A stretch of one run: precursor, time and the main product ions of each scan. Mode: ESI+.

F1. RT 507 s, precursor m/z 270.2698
270.270, int 100
102.089, int 19
146.958, int 13
167.977, int 10
175.992, int 9
230.136, int 8
131.974, int 7
130.963, int 7
212.107, int 7
130.119, int 7
196.088, int 7
171.005, int 6
186.992, int 6
203.137, int 6
225.811, int 6
233.064, int 6
91.052, int 6
112.986, int 6
123.108, int 6
144.132, int 6
168.035, int 6
177.162, int 6

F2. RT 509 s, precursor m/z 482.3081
341.295, int 100
342.298, int 42
310.299, int 27
339.282, int 16
286.275, int 13
211.059, int 12
111.039, int 11
299.198, int 11
159.050, int 10
382.281, int 9
153.122, int 9
185.068, int 9
155.084, int 8
137.990, int 8
340.000, int 8
340.329, int 8
147.112, int 8
225.980, int 8
111.889, int 8
163.010, int 8
182.900, int 8
410.263, int 8

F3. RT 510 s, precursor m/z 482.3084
341.293, int 100
342.296, int 25
310.299, int 20
155.008, int 15
184.066, int 14
173.014, int 9
339.271, int 9
367.189, int 9
337.196, int 8
178.167, int 7
110.020, int 7
311.301, int 7
293.064, int 6
157.012, int 6
133.957, int 6
167.213, int 6
276.052, int 6
215.928, int 6
478.328, int 6
226.146, int 6
230.936, int 6
186.069, int 6

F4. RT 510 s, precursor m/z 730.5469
184.067, int 100
339.278, int 37
340.281, int 11
392.278, int 7
337.263, int 7
135.113, int 5
247.234, int 4
121.098, int 3
185.067, int 3
591.513, int 3
307.283, int 3
308.287, int 3
592.521, int 3
294.307, int 3
265.244, int 3
151.146, int 3
124.995, int 2
149.125, int 2
146.978, int 2
590.538, int 2
155.002, int 2
147.114, int 2

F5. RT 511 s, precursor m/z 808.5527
184.067, int 100
146.976, int 23
808.552, int 16
749.483, int 12
625.493, int 11
603.511, int 8
185.069, int 7
750.484, int 6
626.497, int 5
806.525, int 4
604.516, int 3
124.994, int 3
805.517, int 2

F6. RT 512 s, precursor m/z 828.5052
184.067, int 100
828.505, int 13
767.420, int 11
643.429, int 11
185.069, int 7
768.422, int 7
826.487, int 6
769.434, int 6
644.433, int 6
645.443, int 5
124.994, int 3
812.507, int 3
646.447, int 2
146.977, int 2

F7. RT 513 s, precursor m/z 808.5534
184.067, int 100
146.977, int 19
808.554, int 15
625.495, int 14
749.484, int 10
185.070, int 7
603.512, int 6
626.500, int 6
806.521, int 5
750.484, int 4
805.513, int 2
627.506, int 2
604.515, int 2

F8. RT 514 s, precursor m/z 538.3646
397.351, int 100
398.356, int 27
366.359, int 19
367.359, int 8
184.063, int 6
155.004, int 5
98.979, int 5
399.361, int 3
95.082, int 3
173.013, int 3
97.096, int 3
124.012, int 2
216.057, int 2
368.357, int 2
123.108, int 2
305.313, int 2
180.035, int 2

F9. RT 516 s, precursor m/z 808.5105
184.057, int 100
146.969, int 69
808.509, int 49
625.461, int 43
749.441, int 36
626.463, int 17
603.481, int 17
750.445, int 16
604.484, int 7
185.060, int 7
806.479, int 5
627.400, int 4
627.468, int 4
751.381, int 4
751.446, int 3
467.212, int 2

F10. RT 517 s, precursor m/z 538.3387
397.333, int 100
398.335, int 31
366.340, int 11
154.996, int 5
485.206, int 5
367.339, int 5
399.338, int 4
173.006, int 4
142.015, int 2
368.346, int 2

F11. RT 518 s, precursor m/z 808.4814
184.051, int 100
146.964, int 76
808.481, int 47
625.438, int 45
749.415, int 30
603.459, int 19
626.440, int 17
750.418, int 16
604.462, int 7
806.452, int 6
185.053, int 5
751.421, int 5
627.445, int 5
465.179, int 3
627.380, int 2
751.357, int 2
605.469, int 2

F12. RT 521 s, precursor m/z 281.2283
133.091, int 100
105.063, int 77
119.077, int 76
175.134, int 68
147.106, int 61
109.093, int 60
149.012, int 60
107.077, int 50
161.122, int 47
163.138, int 46
135.107, int 39
97.095, int 36
95.079, int 35
137.122, int 30
121.094, int 30
91.048, int 30
151.101, int 29
93.064, int 26
245.208, int 25
149.121, int 25
137.087, int 24
97.057, int 24

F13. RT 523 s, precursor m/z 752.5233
184.065, int 100
361.259, int 75
362.259, int 24
392.278, int 24
577.494, int 15
185.067, int 14
203.170, int 13
578.501, int 13
135.111, int 12
307.286, int 12
330.263, int 12
393.280, int 11
611.514, int 11
129.048, int 10
269.219, int 10
133.093, int 10
612.507, int 9
161.122, int 9
389.290, int 9
441.230, int 7
146.974, int 7
175.141, int 7

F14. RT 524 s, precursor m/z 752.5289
361.260, int 100
184.066, int 94
392.278, int 37
578.500, int 25
362.264, int 22
577.494, int 18
145.095, int 15
363.274, int 13
269.218, int 13
393.278, int 13
121.098, int 11
146.977, int 11
330.261, int 10
186.069, int 9
105.065, int 9
131.083, int 8
389.288, int 8
307.285, int 8
133.094, int 8
185.069, int 8
171.108, int 8
147.111, int 7

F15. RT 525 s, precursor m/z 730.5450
184.067, int 100
339.276, int 38
340.280, int 14
337.262, int 11
392.275, int 9
307.286, int 6
294.305, int 5
591.506, int 4
265.240, int 4
547.413, int 4
390.261, int 4
341.281, int 3
308.289, int 3
109.098, int 3
338.263, int 3
313.259, int 3
121.097, int 2
107.080, int 2
478.306, int 2
149.127, int 2
245.213, int 2
97.071, int 2

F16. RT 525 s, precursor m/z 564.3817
423.368, int 100
424.369, int 28
504.320, int 18
506.341, int 17
393.380, int 16
227.035, int 12
392.374, int 11
184.068, int 11
479.309, int 10
155.005, int 9
383.161, int 9
425.375, int 8
394.382, int 8
319.178, int 8
110.097, int 7
478.313, int 7
211.025, int 7
391.025, int 7
98.980, int 7
95.081, int 7
369.168, int 7
369.343, int 7

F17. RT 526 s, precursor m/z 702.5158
184.067, int 100
339.277, int 50
313.263, int 21
364.247, int 13
340.282, int 12
107.081, int 10
561.499, int 10
563.513, int 8
185.070, int 8
292.294, int 7
266.271, int 7
247.232, int 6
139.105, int 6
155.003, int 6
279.258, int 6
135.113, int 6
543.379, int 6
391.265, int 6
641.370, int 6
265.252, int 6
121.097, int 5
561.392, int 5

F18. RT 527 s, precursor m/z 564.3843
423.371, int 100
424.376, int 43
184.066, int 23
392.379, int 21
151.109, int 17
173.076, int 16
121.100, int 16
503.337, int 16
251.193, int 15
478.314, int 15
506.342, int 14
426.307, int 14
216.060, int 13
179.182, int 12
142.080, int 11
546.385, int 11
78.997, int 11
163.010, int 10
252.104, int 10
295.038, int 10
223.088, int 10
104.100, int 10

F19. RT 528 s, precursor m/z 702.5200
184.068, int 100
339.279, int 51
313.263, int 18
561.506, int 10
340.281, int 10
314.268, int 9
279.261, int 9
266.273, int 9
364.247, int 8
239.229, int 7
543.391, int 7
247.229, int 6
137.128, int 5
562.510, int 5
517.371, int 5
97.098, int 5
311.252, int 5
280.266, int 4
365.261, int 4
155.200, int 4
225.105, int 4
700.427, int 4

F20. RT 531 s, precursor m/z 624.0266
622.022, int 100
539.998, int 12
477.983, int 6
558.008, int 4
475.987, int 4
393.965, int 3
455.982, int 3
624.024, int 3
413.971, int 3
415.968, int 2

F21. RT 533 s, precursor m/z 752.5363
184.068, int 100
361.264, int 80
567.383, int 63
691.378, int 44
392.280, int 31
568.388, int 27
362.268, int 26
692.378, int 22
203.171, int 20
146.977, int 16
149.131, int 14
750.446, int 14
117.065, int 12
147.112, int 12
184.099, int 11
307.291, int 11
308.294, int 11
213.157, int 11
185.071, int 11
693.380, int 10
611.528, int 10
578.509, int 10

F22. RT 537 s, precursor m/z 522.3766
350.366, int 100
184.069, int 51
368.378, int 25
351.373, int 20
522.376, int 19
104.104, int 15
155.005, int 14
369.379, int 13
341.293, int 12
504.365, int 11
185.071, int 9
448.338, int 9
241.068, int 7
183.058, int 7
262.147, int 6
204.062, int 6
289.154, int 6
136.010, int 6
350.320, int 6
142.026, int 6
173.018, int 6
450.422, int 6

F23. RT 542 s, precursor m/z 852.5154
184.070, int 100
667.439, int 31
791.428, int 20
668.443, int 14
850.504, int 12
669.452, int 11
852.518, int 10
792.432, int 10
793.440, int 9
185.073, int 5
850.587, int 5
794.439, int 4
124.997, int 3
671.465, int 3
795.457, int 3
670.459, int 2
146.978, int 2
478.318, int 2

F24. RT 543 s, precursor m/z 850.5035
184.070, int 100
667.441, int 51
791.432, int 32
850.502, int 28
668.443, int 21
792.434, int 13
793.442, int 12
669.453, int 11
185.074, int 5
146.979, int 4
670.456, int 3
794.452, int 2

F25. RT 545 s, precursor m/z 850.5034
184.070, int 100
667.440, int 25
791.430, int 17
669.455, int 15
793.443, int 12
850.503, int 12
668.445, int 12
185.072, int 9
792.433, int 8
670.458, int 5
794.449, int 4
795.457, int 3
848.550, int 3
146.979, int 2

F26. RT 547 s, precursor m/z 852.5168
184.070, int 100
669.456, int 18
793.446, int 13
852.518, int 11
670.460, int 8
185.073, int 7
667.436, int 6
791.428, int 5
794.448, int 5
850.599, int 3
795.459, int 3
850.508, int 3
124.997, int 3
671.468, int 2
668.442, int 2
146.978, int 2

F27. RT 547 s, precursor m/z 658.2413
204.083, int 100
138.051, int 50
205.085, int 21
186.072, int 21
168.062, int 20
184.070, int 14
144.062, int 11
339.216, int 11
126.054, int 10
476.330, int 9
341.303, int 8
169.066, int 8
350.134, int 7
366.127, int 7
506.350, int 7
317.162, int 6
443.209, int 6
331.263, int 6
194.040, int 6
475.330, int 6
478.325, int 6
145.064, int 6

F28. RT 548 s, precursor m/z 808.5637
184.070, int 100
146.979, int 43
808.563, int 31
625.502, int 25
749.492, int 20
629.462, int 16
603.521, int 12
626.506, int 12
750.494, int 10
753.449, int 10
604.525, int 5
185.073, int 5
627.506, int 2
495.395, int 2
124.997, int 2
617.501, int 2

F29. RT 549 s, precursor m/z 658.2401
204.082, int 100
138.052, int 42
126.051, int 24
186.071, int 20
478.313, int 19
184.069, int 18
168.061, int 17
205.084, int 17
144.063, int 10
206.091, int 8
339.208, int 8
152.968, int 7
169.068, int 6
325.983, int 6
349.234, int 6
177.951, int 6
504.326, int 6
129.051, int 6
219.038, int 6
234.158, int 6
148.055, int 6
399.753, int 6

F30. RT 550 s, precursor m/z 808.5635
184.070, int 100
146.979, int 37
808.563, int 26
625.501, int 21
749.491, int 18
629.460, int 16
753.451, int 11
603.523, int 10
626.504, int 9
750.496, int 8
185.073, int 6
604.527, int 4
751.499, int 4
627.506, int 3
495.395, int 2

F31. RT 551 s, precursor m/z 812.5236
184.070, int 100
629.462, int 18
753.450, int 14
812.522, int 11
630.463, int 8
146.978, int 7
754.454, int 6
185.073, int 5
809.565, int 4
626.505, int 3
625.501, int 3
808.560, int 2
750.493, int 2
810.571, int 2

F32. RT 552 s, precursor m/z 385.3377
159.114, int 100
184.069, int 72
173.129, int 41
133.098, int 34
149.128, int 32
367.327, int 30
161.128, int 28
131.083, int 28
157.095, int 23
169.095, int 23
213.160, int 23
199.147, int 22
119.083, int 22
201.159, int 22
147.112, int 21
171.112, int 20
185.128, int 20
177.121, int 20
227.176, int 20
145.098, int 19
256.210, int 19
385.336, int 18

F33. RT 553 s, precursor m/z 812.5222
184.070, int 100
629.460, int 19
753.450, int 13
146.978, int 9
812.522, int 9
630.463, int 8
754.453, int 6
185.073, int 5
809.564, int 3
750.495, int 3
626.504, int 2
810.574, int 2
631.468, int 2
808.563, int 2

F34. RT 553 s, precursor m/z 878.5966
184.069, int 100
264.263, int 25
536.489, int 23
518.478, int 12
185.071, int 9
506.479, int 7
876.573, int 7
537.492, int 7
519.492, int 6
695.465, int 6
860.585, int 6
341.296, int 6
282.272, int 5
252.261, int 5
819.459, int 4
820.457, int 4
693.453, int 4
817.454, int 4
538.497, int 4
861.587, int 4
211.198, int 4
265.264, int 3

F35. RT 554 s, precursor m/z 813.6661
184.070, int 100
753.450, int 13
629.460, int 13
630.465, int 5
185.072, int 4
754.452, int 4
629.531, int 2

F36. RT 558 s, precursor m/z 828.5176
184.070, int 100
828.516, int 16
769.443, int 12
557.366, int 8
305.202, int 8
146.978, int 7
185.072, int 7
770.447, int 6
740.430, int 6
645.453, int 6
681.360, int 5
304.082, int 4
500.295, int 4
388.179, int 4
627.442, int 3
186.073, int 3
245.014, int 3
339.281, int 3
558.378, int 2
124.997, int 2
329.101, int 2
646.455, int 2

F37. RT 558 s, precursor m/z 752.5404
184.069, int 100
361.267, int 36
185.069, int 10
392.283, int 10
577.502, int 9
203.175, int 9
294.309, int 9
362.270, int 8
107.082, int 7
149.096, int 7
307.295, int 7
611.523, int 6
109.098, int 6
308.288, int 6
155.009, int 6
578.515, int 6
133.099, int 6
146.977, int 6
579.509, int 6
613.536, int 5
111.117, int 5
697.459, int 5

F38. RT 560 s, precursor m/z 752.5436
184.070, int 100
361.265, int 53
185.073, int 17
392.284, int 13
577.504, int 12
307.297, int 11
203.175, int 8
135.112, int 8
362.268, int 8
269.221, int 8
389.304, int 7
363.276, int 7
124.999, int 7
752.538, int 6
185.127, int 6
146.977, int 5
159.074, int 5
310.299, int 5
171.115, int 5
611.524, int 5
294.311, int 5
145.994, int 5

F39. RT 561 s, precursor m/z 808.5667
184.071, int 100
146.979, int 18
808.567, int 13
625.504, int 10
749.495, int 8
629.463, int 5
603.525, int 4
626.508, int 4
806.538, int 4
185.073, int 4
750.498, int 4
751.436, int 3
627.449, int 3
753.454, int 3

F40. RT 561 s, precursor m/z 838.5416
184.070, int 100
655.479, int 27
779.469, int 18
838.542, int 17
780.473, int 9
656.483, int 8
146.979, int 6
185.074, int 6
836.520, int 6
341.303, int 5
777.444, int 5
657.496, int 4
781.474, int 4
651.451, int 4
776.582, int 3
653.462, int 3
652.453, int 3
777.519, int 3
776.442, int 3
124.997, int 3
653.537, int 3
836.583, int 3

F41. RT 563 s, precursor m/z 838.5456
184.072, int 100
655.483, int 37
779.474, int 28
838.545, int 22
656.486, int 16
780.479, int 11
185.075, int 6
657.489, int 5
124.996, int 4
653.467, int 4
836.531, int 4
781.477, int 3
652.454, int 3
836.602, int 3
777.458, int 3
146.981, int 3
777.584, int 3
651.448, int 3
653.545, int 2
834.581, int 2
776.450, int 2
654.470, int 2

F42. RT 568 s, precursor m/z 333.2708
135.114, int 100
105.067, int 65
91.052, int 55
107.083, int 54
333.271, int 50
121.098, int 44
93.068, int 39
171.112, int 38
149.125, int 36
147.113, int 31
109.097, int 30
119.081, int 30
235.167, int 27
136.114, int 25
143.083, int 24
221.144, int 24
207.132, int 24
177.162, int 23
205.193, int 23
315.267, int 23
189.161, int 23
95.083, int 22

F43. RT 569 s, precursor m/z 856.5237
184.065, int 100
856.525, int 11
185.066, int 6
797.459, int 5
854.505, int 5
673.467, int 5
795.434, int 4
146.974, int 3
798.449, int 3
124.994, int 3
707.355, int 3
671.448, int 3
796.444, int 2
653.451, int 2
341.289, int 2
838.513, int 2
672.457, int 2

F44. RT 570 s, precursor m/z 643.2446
643.242, int 100
184.057, int 13
623.259, int 6
341.281, int 5
136.055, int 4
336.162, int 4
343.066, int 4
163.061, int 4
391.034, int 4
116.055, int 4
192.068, int 4
375.140, int 4
155.035, int 4
186.068, int 4
248.045, int 4
147.064, int 4
300.086, int 4
301.121, int 4
641.222, int 4
121.089, int 4
207.123, int 4
222.129, int 4

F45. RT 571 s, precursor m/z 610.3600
425.366, int 100
426.371, int 32
154.998, int 32
184.061, int 22
173.008, int 20
438.357, int 18
427.378, int 14
439.362, int 13
505.326, int 11
106.041, int 10
98.977, int 9
191.023, int 8
341.277, int 7
167.993, int 7
123.108, int 7
260.036, int 6
351.334, int 6
152.104, int 6
307.970, int 6
392.360, int 6
294.094, int 5
309.112, int 5

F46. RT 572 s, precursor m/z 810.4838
184.064, int 100
627.427, int 56
146.974, int 30
810.484, int 27
751.413, int 25
628.430, int 21
808.540, int 16
752.416, int 11
625.484, int 11
749.468, int 9
629.435, int 5
603.503, int 5
626.488, int 5
185.067, int 5
750.472, int 4
753.417, int 4

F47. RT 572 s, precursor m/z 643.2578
643.257, int 100
184.063, int 26
623.294, int 10
225.035, int 9
349.172, int 9
427.749, int 9
138.977, int 9
171.010, int 8
264.256, int 8
414.282, int 8
169.014, int 8
173.072, int 8
239.055, int 8
185.067, int 8
192.071, int 8
195.090, int 8
140.057, int 8
414.743, int 8
113.014, int 7
152.811, int 7
196.043, int 7
453.146, int 7

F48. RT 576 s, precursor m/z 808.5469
184.065, int 100
146.975, int 50
627.431, int 38
808.547, int 35
625.488, int 30
751.419, int 26
749.476, int 23
750.479, int 14
603.507, int 14
626.492, int 12
752.422, int 10
628.433, int 9
604.510, int 5
627.491, int 4
185.069, int 4
465.219, int 3
124.996, int 2
753.427, int 2

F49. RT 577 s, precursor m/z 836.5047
184.066, int 100
653.447, int 14
777.433, int 13
836.501, int 9
185.068, int 7
778.436, int 7
779.443, int 6
654.448, int 6
655.460, int 5
834.552, int 4
146.974, int 3
657.476, int 2
651.431, int 2
833.540, int 2
656.465, int 2
780.451, int 2

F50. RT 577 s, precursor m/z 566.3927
425.381, int 100
426.383, int 34
394.387, int 32
427.385, int 15
395.391, int 13
425.444, int 9
478.311, int 8
155.006, int 8
98.980, int 8
173.013, int 8
504.315, int 8
216.053, int 7
184.065, int 7
437.273, int 6
123.112, int 6
248.240, int 5
175.014, int 5
166.062, int 5
239.045, int 5
310.297, int 5
137.133, int 5
369.358, int 5

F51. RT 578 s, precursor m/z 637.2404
581.183, int 100
393.047, int 49
582.185, int 46
336.990, int 39
637.238, int 38
525.127, int 37
469.070, int 15
526.131, int 8
394.050, int 8
337.990, int 8
147.101, int 7
583.186, int 7
239.021, int 6
184.055, int 4
449.106, int 4
527.137, int 4
162.998, int 3
295.082, int 3
470.074, int 3
133.087, int 2
351.136, int 2
584.196, int 2

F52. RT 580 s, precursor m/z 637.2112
581.156, int 100
336.974, int 42
393.028, int 42
525.102, int 41
637.209, int 28
582.159, int 28
147.095, int 11
526.105, int 10
469.048, int 8
394.031, int 6
239.012, int 6
583.161, int 6
337.977, int 5
295.066, int 3
470.049, int 2

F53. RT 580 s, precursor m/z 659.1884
659.189, int 100
583.159, int 2
204.056, int 2
639.217, int 2
391.111, int 2
184.045, int 1
581.157, int 1
637.207, int 1
168.044, int 1
336.970, int 1
527.112, int 1
582.157, int 1
526.104, int 1
138.032, int 1
640.222, int 1
394.025, int 1
584.167, int 1
337.977, int 1
393.027, int 1
638.207, int 1
395.030, int 1
186.048, int 1

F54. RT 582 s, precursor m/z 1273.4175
637.213, int 100
581.158, int 41
638.215, int 38
582.162, int 16
639.217, int 9
525.104, int 5
583.167, int 3
393.031, int 3

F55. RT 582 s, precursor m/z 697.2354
659.192, int 100
581.158, int 26
660.193, int 25
637.210, int 16
638.214, int 9
582.161, int 8
525.106, int 7
184.045, int 6
393.029, int 5
526.104, int 4
336.975, int 3
394.038, int 3
147.094, int 2
583.167, int 2
639.224, int 2

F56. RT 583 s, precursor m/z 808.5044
184.056, int 100
146.968, int 37
808.506, int 31
625.457, int 27
749.436, int 19
627.398, int 16
751.381, int 11
626.460, int 11
603.478, int 9
750.441, int 7
604.480, int 6
628.401, int 5
752.384, int 4
627.467, int 4
751.443, int 4
185.060, int 4
124.988, int 4
465.194, int 2

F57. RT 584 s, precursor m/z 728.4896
339.257, int 100
337.241, int 44
184.056, int 39
392.259, int 24
135.105, int 16
340.259, int 15
307.270, int 15
294.287, int 13
338.247, int 10
587.483, int 10
137.118, int 9
390.237, int 9
293.184, int 8
341.267, int 8
97.093, int 8
308.267, int 7
393.258, int 6
109.091, int 6
121.089, int 6
589.494, int 6
154.995, int 5
161.115, int 5

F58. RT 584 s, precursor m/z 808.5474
184.066, int 100
146.976, int 49
808.547, int 41
749.476, int 31
625.489, int 29
627.431, int 24
751.418, int 16
750.478, int 13
626.493, int 11
603.508, int 10
628.435, int 9
752.418, int 6
751.477, int 6
604.512, int 5
185.069, int 4
627.494, int 4
502.309, int 3
124.995, int 3
605.517, int 3
109.096, int 3
465.218, int 2
753.424, int 2

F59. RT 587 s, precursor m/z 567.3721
567.372, int 100
227.083, int 41
283.107, int 17
184.068, int 14
425.386, int 10
426.393, int 8
341.301, int 8
209.075, int 7
177.046, int 6
507.352, int 6
228.091, int 6
192.072, int 5
342.298, int 5
264.255, int 5
343.297, int 5
478.322, int 4
505.348, int 4
163.071, int 4
140.065, int 4
250.244, int 4
124.012, int 4
190.999, int 4

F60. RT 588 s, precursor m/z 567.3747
567.374, int 100
227.083, int 49
341.298, int 22
425.393, int 21
184.069, int 19
283.115, int 15
155.013, int 10
123.117, int 10
228.085, int 10
114.087, int 10
235.102, int 10
513.754, int 10
168.978, int 9
303.098, int 9
222.262, int 9
259.127, int 9
274.081, int 9
134.067, int 8
147.120, int 8
137.129, int 8
182.918, int 8
185.077, int 8

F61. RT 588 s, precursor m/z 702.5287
184.070, int 100
339.283, int 64
313.268, int 29
340.287, int 22
279.260, int 19
364.251, int 16
563.524, int 14
659.274, int 13
561.501, int 12
341.292, int 10
266.278, int 9
146.976, int 9
308.288, int 8
311.255, int 8
564.530, int 8
565.541, int 8
390.265, int 8
107.081, int 8
265.254, int 7
365.252, int 7
392.281, int 7
314.268, int 6

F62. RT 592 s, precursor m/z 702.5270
184.069, int 100
339.282, int 49
313.265, int 36
340.286, int 16
279.261, int 14
563.528, int 14
364.253, int 13
266.277, int 11
561.513, int 8
564.526, int 8
365.255, int 6
311.255, int 6
565.544, int 6
135.115, int 6
659.260, int 6
247.234, int 5
314.268, int 5
149.129, int 5
439.333, int 5
185.074, int 5
166.160, int 5
265.248, int 5

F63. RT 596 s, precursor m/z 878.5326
184.069, int 100
695.471, int 25
878.528, int 18
819.460, int 9
697.480, int 7
696.474, int 7
822.480, int 7
185.073, int 6
820.462, int 5
876.594, int 4
341.302, int 4
124.997, int 4
186.077, int 3
644.517, int 3
524.356, int 3
617.501, int 3
875.565, int 3
146.977, int 3
407.193, int 3
339.135, int 3
605.521, int 3
287.982, int 3

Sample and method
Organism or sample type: Homo sapiens
Acquired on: maXis
Run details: material: gastrointestinal mucosal biopsy or stool; method: organic extract, maXis
Data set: Human dataset
Repository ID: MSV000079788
